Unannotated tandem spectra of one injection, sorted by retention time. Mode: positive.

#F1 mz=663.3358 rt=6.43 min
(177.137, 7)
(197.106, 5)
(243.115, 6)
(244.242, 6)
(311.142, 5)
(319.225, 4)
(349.254, 5)
(427.300, 5)
(471.492, 5)
(495.322, 5)
(543.387, 26)
(544.381, 6)
(544.425, 5)
(552.030, 5)
(563.409, 6)
(583.440, 9)
(661.452, 9)
(663.336, 100)

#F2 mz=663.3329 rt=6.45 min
(109.101, 5)
(184.073, 26)
(203.178, 5)
(283.209, 5)
(368.190, 5)
(368.921, 4)
(377.156, 5)
(407.286, 4)
(416.261, 4)
(520.867, 6)
(543.386, 13)
(544.389, 13)
(616.697, 4)
(640.321, 4)
(654.768, 6)
(661.380, 8)
(661.448, 7)
(663.335, 100)

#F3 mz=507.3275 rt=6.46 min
(107.072, 13)
(127.117, 15)
(133.081, 13)
(155.106, 12)
(177.100, 14)
(223.105, 10)
(261.174, 15)
(277.089, 11)
(309.150, 12)
(319.239, 12)
(323.000, 13)
(328.658, 13)
(395.207, 16)
(429.311, 11)
(429.317, 21)
(483.279, 11)
(489.300, 12)
(507.329, 100)

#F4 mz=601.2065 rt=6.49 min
(139.049, 18)
(225.151, 15)
(231.048, 17)
(233.045, 18)
(265.179, 21)
(381.098, 20)
(381.134, 20)
(387.250, 16)
(416.164, 15)
(422.214, 16)
(423.156, 20)
(518.379, 18)
(537.038, 17)
(545.145, 16)
(566.180, 19)
(570.314, 17)
(592.726, 16)
(601.203, 100)

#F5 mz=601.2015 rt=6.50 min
(135.076, 37)
(205.201, 57)
(227.064, 37)
(233.083, 37)
(237.234, 46)
(238.100, 46)
(243.098, 43)
(271.164, 41)
(311.205, 40)
(313.070, 50)
(381.094, 100)
(382.110, 39)
(406.141, 40)
(415.205, 41)
(469.293, 51)
(479.160, 61)
(519.385, 41)
(559.197, 41)

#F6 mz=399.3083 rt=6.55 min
(88.073, 13)
(133.090, 17)
(165.126, 14)
(170.076, 14)
(173.024, 14)
(261.089, 21)
(276.996, 14)
(309.278, 19)
(311.279, 13)
(320.293, 19)
(320.888, 16)
(337.190, 14)
(340.882, 16)
(363.813, 15)
(377.767, 19)
(382.309, 14)
(396.697, 13)
(399.307, 100)

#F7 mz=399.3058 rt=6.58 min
(143.086, 21)
(177.087, 20)
(189.071, 16)
(195.101, 15)
(286.135, 15)
(296.286, 19)
(301.212, 15)
(301.907, 18)
(309.276, 12)
(310.282, 15)
(311.283, 14)
(311.866, 18)
(313.338, 25)
(335.200, 12)
(353.221, 14)
(397.282, 14)
(397.336, 12)
(399.310, 100)

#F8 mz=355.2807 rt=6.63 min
(95.083, 14)
(99.059, 12)
(129.089, 9)
(181.054, 13)
(232.054, 17)
(261.250, 7)
(265.250, 16)
(293.208, 10)
(309.104, 12)
(333.298, 10)
(336.908, 12)
(349.171, 7)
(353.101, 5)
(353.164, 13)
(353.190, 13)
(353.269, 9)
(353.357, 12)
(355.279, 100)

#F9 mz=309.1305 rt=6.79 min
(91.054, 8)
(109.103, 8)
(113.062, 4)
(237.093, 6)
(252.949, 5)
(276.870, 8)
(279.121, 6)
(309.132, 100)

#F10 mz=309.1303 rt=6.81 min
(99.044, 7)
(214.207, 2)
(219.013, 6)
(249.184, 7)
(257.182, 5)
(275.202, 5)
(276.877, 5)
(285.028, 4)
(291.285, 3)
(307.213, 4)
(309.129, 100)

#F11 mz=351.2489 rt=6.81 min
(107.076, 24)
(113.955, 10)
(151.097, 22)
(152.105, 22)
(191.177, 24)
(217.836, 13)
(295.960, 22)
(309.210, 23)
(311.248, 11)
(317.245, 21)
(333.295, 22)
(334.287, 17)
(334.325, 26)
(349.193, 15)
(349.265, 15)
(351.244, 100)

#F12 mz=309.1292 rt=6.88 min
(123.112, 7)
(169.863, 5)
(200.859, 7)
(219.875, 4)
(259.044, 4)
(267.223, 7)
(287.889, 8)
(289.172, 8)
(293.222, 5)
(297.686, 5)
(309.131, 100)

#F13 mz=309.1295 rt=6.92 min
(124.090, 5)
(178.098, 2)
(205.121, 6)
(220.108, 4)
(234.912, 1)
(263.198, 3)
(273.187, 3)
(275.159, 3)
(276.876, 6)
(291.227, 2)
(293.174, 2)
(293.219, 6)
(307.227, 7)
(309.131, 100)

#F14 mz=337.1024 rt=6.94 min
(141.085, 21)
(163.146, 17)
(177.121, 27)
(193.123, 9)
(261.064, 21)
(281.221, 15)
(294.203, 25)
(298.177, 21)
(315.060, 23)
(321.155, 27)
(321.280, 18)
(337.103, 100)

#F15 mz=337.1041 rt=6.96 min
(185.051, 79)
(235.144, 100)
(251.046, 70)
(277.073, 70)
(294.175, 91)
(294.202, 55)
(295.206, 76)
(298.140, 48)
(298.175, 73)
(312.173, 100)
(321.199, 70)
(324.064, 64)
(324.383, 39)
(335.189, 61)
(335.277, 76)

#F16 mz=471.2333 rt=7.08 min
(113.115, 21)
(121.026, 22)
(133.074, 17)
(199.108, 29)
(207.014, 14)
(357.109, 13)
(368.347, 20)
(391.354, 27)
(428.321, 22)
(429.171, 19)
(446.160, 21)
(448.771, 16)
(452.797, 19)
(454.345, 15)
(456.168, 17)
(456.346, 16)
(461.350, 14)
(471.238, 100)

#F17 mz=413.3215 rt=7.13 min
(139.115, 22)
(246.858, 20)
(285.244, 13)
(300.797, 16)
(302.136, 19)
(303.154, 12)
(332.860, 15)
(357.807, 7)
(379.333, 18)
(393.788, 14)
(393.998, 24)
(398.195, 17)
(411.311, 47)
(413.326, 100)

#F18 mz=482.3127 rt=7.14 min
(83.088, 23)
(89.063, 18)
(166.093, 27)
(177.108, 13)
(184.999, 17)
(188.100, 22)
(195.130, 18)
(232.025, 19)
(232.125, 24)
(246.877, 13)
(249.147, 14)
(327.216, 15)
(399.325, 16)
(429.357, 16)
(458.183, 17)
(462.747, 23)
(479.291, 17)
(482.315, 100)

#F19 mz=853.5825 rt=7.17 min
(327.966, 3)
(515.243, 4)
(517.175, 3)
(527.216, 3)
(540.363, 3)
(555.288, 3)
(629.378, 4)
(630.313, 3)
(683.404, 3)
(725.075, 3)
(807.984, 3)
(808.994, 3)
(832.625, 3)
(841.989, 3)
(849.647, 5)
(850.619, 4)
(851.493, 3)
(853.587, 100)

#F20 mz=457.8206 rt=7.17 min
(89.059, 100)
(119.086, 100)
(133.088, 89)
(159.097, 70)
(172.049, 73)
(197.115, 78)
(243.198, 73)
(255.178, 70)
(297.673, 68)
(310.097, 97)
(318.173, 68)
(322.825, 62)
(327.137, 100)
(340.152, 89)
(353.353, 84)
(413.305, 70)
(423.370, 84)
(437.304, 81)

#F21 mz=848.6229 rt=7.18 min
(127.147, 46)
(133.084, 34)
(177.115, 33)
(285.284, 38)
(337.099, 34)
(349.236, 32)
(397.254, 29)
(427.210, 30)
(444.270, 32)
(465.192, 29)
(515.264, 58)
(516.272, 38)
(577.343, 37)
(609.351, 29)
(637.030, 34)
(711.253, 41)
(805.542, 38)
(848.630, 100)

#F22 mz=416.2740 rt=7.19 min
(87.046, 11)
(143.010, 11)
(162.928, 14)
(165.163, 15)
(255.232, 15)
(289.219, 14)
(293.185, 15)
(293.929, 14)
(295.259, 12)
(347.073, 12)
(373.191, 16)
(396.024, 12)
(399.117, 14)
(401.308, 12)
(414.265, 16)
(414.331, 41)
(414.366, 13)
(416.275, 100)

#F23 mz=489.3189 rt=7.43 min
(89.057, 42)
(91.075, 20)
(133.086, 54)
(141.132, 29)
(144.076, 32)
(152.105, 24)
(195.135, 27)
(200.927, 29)
(221.117, 21)
(221.141, 31)
(240.111, 40)
(272.011, 28)
(277.172, 26)
(335.207, 29)
(377.210, 23)
(413.323, 22)
(455.211, 21)
(489.323, 100)

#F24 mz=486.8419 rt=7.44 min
(133.086, 78)
(144.076, 86)
(175.084, 86)
(177.110, 97)
(232.131, 81)
(254.141, 68)
(280.350, 78)
(292.916, 81)
(298.150, 100)
(333.194, 70)
(351.199, 97)
(368.301, 92)
(400.327, 86)
(409.221, 86)
(434.314, 84)
(449.823, 78)
(467.328, 89)
(478.337, 78)

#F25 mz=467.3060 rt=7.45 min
(89.058, 13)
(133.083, 10)
(134.093, 7)
(135.099, 6)
(141.168, 9)
(166.095, 6)
(283.182, 6)
(288.881, 6)
(331.190, 6)
(333.180, 6)
(351.715, 6)
(377.233, 6)
(391.351, 11)
(421.242, 6)
(426.050, 6)
(449.387, 9)
(450.386, 6)
(467.310, 100)

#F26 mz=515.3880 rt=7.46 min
(101.072, 28)
(233.057, 14)
(261.109, 14)
(277.895, 21)
(306.150, 17)
(333.187, 14)
(347.321, 20)
(371.262, 10)
(391.460, 12)
(435.373, 12)
(456.292, 10)
(465.750, 16)
(477.261, 28)
(507.501, 17)
(512.339, 26)
(513.305, 10)
(513.374, 15)
(515.389, 100)

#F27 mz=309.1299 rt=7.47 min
(191.174, 8)
(201.854, 6)
(239.110, 9)
(249.112, 7)
(255.900, 5)
(269.245, 7)
(293.073, 4)
(307.151, 5)
(309.131, 100)

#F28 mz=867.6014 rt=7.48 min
(131.070, 5)
(410.738, 3)
(453.052, 4)
(467.875, 4)
(509.239, 4)
(514.388, 3)
(561.164, 3)
(668.476, 4)
(737.461, 3)
(747.532, 4)
(833.527, 3)
(863.620, 7)
(863.655, 4)
(864.547, 4)
(864.586, 3)
(864.635, 4)
(865.651, 8)
(867.603, 100)

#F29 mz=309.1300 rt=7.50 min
(138.076, 7)
(209.122, 9)
(258.861, 10)
(276.880, 7)
(291.272, 4)
(292.187, 8)
(307.266, 3)
(309.131, 100)

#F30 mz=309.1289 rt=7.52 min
(111.118, 11)
(132.957, 11)
(167.100, 10)
(181.959, 15)
(249.105, 9)
(251.961, 8)
(263.974, 10)
(276.883, 8)
(307.276, 9)
(309.130, 100)

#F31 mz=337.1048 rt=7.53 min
(315.867, 26)
(335.155, 19)
(335.192, 25)
(337.103, 100)

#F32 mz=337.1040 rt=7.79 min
(108.072, 16)
(113.130, 12)
(115.117, 17)
(313.095, 11)
(337.103, 100)

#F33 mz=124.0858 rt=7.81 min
(82.947, 18)
(124.086, 100)

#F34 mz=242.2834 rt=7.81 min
(241.108, 50)
(241.189, 18)
(242.281, 100)

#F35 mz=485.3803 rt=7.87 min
(81.070, 14)
(89.058, 15)
(133.084, 25)
(135.103, 15)
(169.160, 14)
(197.123, 16)
(287.146, 13)
(287.808, 17)
(309.279, 13)
(311.985, 17)
(337.105, 14)
(385.261, 14)
(405.386, 14)
(421.175, 15)
(444.734, 13)
(458.799, 13)
(464.267, 17)
(485.378, 100)

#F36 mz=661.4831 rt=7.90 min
(177.121, 15)
(181.087, 14)
(265.092, 13)
(292.217, 15)
(309.217, 10)
(371.242, 11)
(379.934, 10)
(387.227, 12)
(404.189, 15)
(437.841, 12)
(529.277, 11)
(537.371, 12)
(541.413, 21)
(558.623, 15)
(609.345, 13)
(620.014, 12)
(640.940, 12)
(661.486, 100)

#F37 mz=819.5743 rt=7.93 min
(89.044, 14)
(235.245, 8)
(317.970, 8)
(349.202, 6)
(364.798, 12)
(397.758, 5)
(403.994, 6)
(449.325, 8)
(519.273, 9)
(691.538, 7)
(725.450, 9)
(750.388, 6)
(755.541, 5)
(789.967, 7)
(791.524, 9)
(806.548, 5)
(816.604, 6)
(819.580, 100)

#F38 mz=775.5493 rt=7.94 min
(178.119, 8)
(184.888, 11)
(281.098, 9)
(299.056, 8)
(334.060, 9)
(335.182, 7)
(352.806, 10)
(459.308, 7)
(489.692, 6)
(583.296, 7)
(606.439, 6)
(647.502, 7)
(692.575, 7)
(706.189, 6)
(747.853, 9)
(759.493, 6)
(773.574, 6)
(775.556, 100)

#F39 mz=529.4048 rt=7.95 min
(109.104, 9)
(133.084, 5)
(226.953, 7)
(256.133, 7)
(287.123, 7)
(348.756, 7)
(349.165, 4)
(361.269, 5)
(362.223, 9)
(394.970, 5)
(449.371, 5)
(453.331, 5)
(489.327, 5)
(492.777, 5)
(494.260, 4)
(521.736, 4)
(527.355, 6)
(529.407, 100)

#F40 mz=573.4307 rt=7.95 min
(119.955, 8)
(150.984, 11)
(161.126, 11)
(205.073, 12)
(271.171, 9)
(277.033, 14)
(299.931, 9)
(332.141, 8)
(399.205, 15)
(432.743, 13)
(519.269, 9)
(528.993, 10)
(533.377, 13)
(538.009, 12)
(540.298, 13)
(565.953, 7)
(570.496, 9)
(573.431, 100)

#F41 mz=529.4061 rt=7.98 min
(125.064, 12)
(174.013, 4)
(189.161, 6)
(194.060, 6)
(223.016, 7)
(255.897, 9)
(271.157, 12)
(272.145, 4)
(287.130, 7)
(406.748, 4)
(413.025, 7)
(449.388, 7)
(450.385, 5)
(457.334, 7)
(465.045, 7)
(506.805, 5)
(526.034, 5)
(529.410, 100)

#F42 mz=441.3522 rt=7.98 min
(101.070, 7)
(162.915, 4)
(165.093, 6)
(262.040, 8)
(284.816, 6)
(304.834, 5)
(324.821, 8)
(354.773, 8)
(358.368, 5)
(361.329, 9)
(437.199, 6)
(439.075, 3)
(441.353, 100)

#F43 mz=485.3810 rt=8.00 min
(117.093, 9)
(147.068, 10)
(173.165, 10)
(231.203, 9)
(250.797, 12)
(259.044, 6)
(278.184, 7)
(293.919, 7)
(297.243, 6)
(298.243, 6)
(307.179, 7)
(316.799, 7)
(330.998, 7)
(371.311, 8)
(409.302, 6)
(460.777, 10)
(483.310, 10)
(485.379, 100)

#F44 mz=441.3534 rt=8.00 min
(121.103, 12)
(162.908, 22)
(200.149, 10)
(249.194, 9)
(364.733, 6)
(385.020, 7)
(401.380, 11)
(416.079, 4)
(423.365, 5)
(439.196, 7)
(439.288, 6)
(439.351, 7)
(439.848, 9)
(441.354, 100)

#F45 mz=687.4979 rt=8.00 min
(177.116, 7)
(189.082, 10)
(231.140, 7)
(233.188, 6)
(266.183, 9)
(309.224, 6)
(311.209, 6)
(317.228, 5)
(347.251, 5)
(354.206, 8)
(366.332, 7)
(523.433, 5)
(640.714, 7)
(671.522, 7)
(683.121, 5)
(684.486, 6)
(684.567, 8)
(687.499, 100)

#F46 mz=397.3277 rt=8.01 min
(109.101, 21)
(177.984, 20)
(208.227, 4)
(352.922, 16)
(354.225, 16)
(394.911, 16)
(397.332, 100)

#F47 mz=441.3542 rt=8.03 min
(183.060, 8)
(184.891, 9)
(203.178, 13)
(239.239, 7)
(240.105, 6)
(240.877, 8)
(284.817, 11)
(297.068, 8)
(376.101, 9)
(423.337, 11)
(424.719, 8)
(439.209, 9)
(439.334, 14)
(441.355, 100)

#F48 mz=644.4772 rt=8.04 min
(262.860, 23)
(263.144, 29)
(285.974, 25)
(302.818, 29)
(312.835, 39)
(417.201, 25)
(474.845, 21)
(574.384, 29)
(602.654, 25)
(624.481, 21)
(628.419, 25)
(631.613, 18)
(642.475, 18)
(644.482, 100)

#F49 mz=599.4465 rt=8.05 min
(112.869, 10)
(216.923, 9)
(284.037, 9)
(309.088, 9)
(353.322, 10)
(362.178, 8)
(431.228, 9)
(456.177, 10)
(498.697, 8)
(516.373, 9)
(518.851, 11)
(544.360, 10)
(549.413, 9)
(553.435, 7)
(559.165, 10)
(597.314, 8)
(597.412, 10)
(599.450, 100)

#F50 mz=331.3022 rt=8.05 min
(90.061, 13)
(95.015, 32)
(100.123, 19)
(131.090, 22)
(163.911, 17)
(171.172, 15)
(181.127, 19)
(181.916, 18)
(234.882, 18)
(235.838, 18)
(272.885, 16)
(306.084, 18)
(306.903, 14)
(309.879, 15)
(313.287, 22)
(329.190, 22)
(329.227, 17)
(331.302, 100)

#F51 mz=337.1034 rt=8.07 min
(112.988, 26)
(149.006, 24)
(309.073, 27)
(319.185, 28)
(335.284, 13)
(337.106, 100)

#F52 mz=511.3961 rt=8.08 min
(127.067, 6)
(173.063, 10)
(206.776, 12)
(218.198, 11)
(245.102, 12)
(253.148, 8)
(270.813, 8)
(311.230, 6)
(355.264, 6)
(370.732, 8)
(371.158, 7)
(387.302, 7)
(428.334, 7)
(429.860, 7)
(497.137, 7)
(509.382, 6)
(509.463, 13)
(511.395, 100)

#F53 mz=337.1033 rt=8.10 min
(167.064, 25)
(184.888, 21)
(200.990, 20)
(234.821, 25)
(317.874, 29)
(335.197, 15)
(337.108, 100)

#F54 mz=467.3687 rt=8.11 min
(175.113, 19)
(215.126, 10)
(257.994, 12)
(263.270, 19)
(281.021, 20)
(308.087, 7)
(338.801, 13)
(419.808, 4)
(431.195, 10)
(441.127, 4)
(443.745, 15)
(452.378, 14)
(467.368, 100)

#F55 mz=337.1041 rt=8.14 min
(127.115, 6)
(200.885, 8)
(207.214, 6)
(227.197, 10)
(289.857, 10)
(320.800, 8)
(335.178, 10)
(335.204, 8)
(337.104, 100)

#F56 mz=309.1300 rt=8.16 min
(218.869, 9)
(292.170, 8)
(307.224, 10)
(309.129, 100)

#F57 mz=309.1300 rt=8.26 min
(84.941, 12)
(173.168, 16)
(186.895, 8)
(241.103, 9)
(261.119, 9)
(285.032, 10)
(291.208, 6)
(307.155, 7)
(309.130, 100)

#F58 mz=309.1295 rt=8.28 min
(247.052, 7)
(281.175, 7)
(286.891, 10)
(307.148, 8)
(309.130, 100)

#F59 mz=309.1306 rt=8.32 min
(107.046, 11)
(137.132, 9)
(162.910, 12)
(293.240, 7)
(309.131, 100)

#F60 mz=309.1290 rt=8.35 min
(140.004, 10)
(140.962, 8)
(162.908, 9)
(184.899, 8)
(249.188, 7)
(262.869, 9)
(307.203, 10)
(309.130, 100)

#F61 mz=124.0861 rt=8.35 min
(124.002, 8)
(124.085, 100)

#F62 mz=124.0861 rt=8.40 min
(107.056, 19)
(124.086, 100)

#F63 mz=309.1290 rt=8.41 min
(90.980, 12)
(162.910, 10)
(228.203, 6)
(233.075, 10)
(262.824, 9)
(286.995, 9)
(291.227, 15)
(309.129, 100)

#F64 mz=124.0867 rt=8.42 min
(123.089, 13)
(124.013, 9)
(124.037, 6)
(124.088, 100)

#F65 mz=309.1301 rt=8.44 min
(85.102, 9)
(110.073, 11)
(162.905, 9)
(210.943, 7)
(211.169, 11)
(230.873, 11)
(291.231, 9)
(307.154, 6)
(307.182, 4)
(309.130, 100)

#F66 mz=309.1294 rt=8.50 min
(90.974, 13)
(162.910, 8)
(228.970, 3)
(264.829, 8)
(268.037, 11)
(291.196, 7)
(294.191, 7)
(309.129, 100)

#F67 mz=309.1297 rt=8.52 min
(107.052, 9)
(241.037, 6)
(242.846, 11)
(264.110, 7)
(309.128, 100)

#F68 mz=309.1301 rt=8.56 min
(111.045, 11)
(184.888, 21)
(273.145, 11)
(292.201, 6)
(307.203, 11)
(309.130, 100)

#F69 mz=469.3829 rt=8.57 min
(156.130, 20)
(200.174, 22)
(243.941, 18)
(262.908, 22)
(270.250, 21)
(284.819, 19)
(300.034, 28)
(303.126, 24)
(392.370, 13)
(425.335, 25)
(436.276, 5)
(445.134, 14)
(467.393, 16)
(467.548, 10)
(469.386, 100)

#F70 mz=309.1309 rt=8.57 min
(188.146, 10)
(228.856, 9)
(275.001, 8)
(307.196, 12)
(309.132, 100)

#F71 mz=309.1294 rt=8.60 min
(113.130, 8)
(137.132, 13)
(284.144, 6)
(288.122, 10)
(293.191, 6)
(309.131, 100)

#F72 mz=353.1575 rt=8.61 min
(80.947, 17)
(115.111, 15)
(119.071, 14)
(185.159, 7)
(190.896, 14)
(216.914, 11)
(225.767, 4)
(230.909, 9)
(284.816, 10)
(285.041, 13)
(288.860, 12)
(293.113, 14)
(296.255, 8)
(313.166, 9)
(327.872, 4)
(349.198, 13)
(351.211, 31)
(353.155, 100)

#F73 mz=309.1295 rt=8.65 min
(80.951, 5)
(101.062, 10)
(115.108, 8)
(165.124, 9)
(309.131, 100)

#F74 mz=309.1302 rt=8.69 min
(82.939, 10)
(237.222, 12)
(254.166, 8)
(292.156, 13)
(293.205, 8)
(307.115, 11)
(309.130, 100)

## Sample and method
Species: Homo sapiens
Mass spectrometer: maXis
Clinical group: healthy
Time: Week 5
Method: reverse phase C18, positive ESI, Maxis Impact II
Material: skin swab, lower back
Data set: Lululemon clothes study
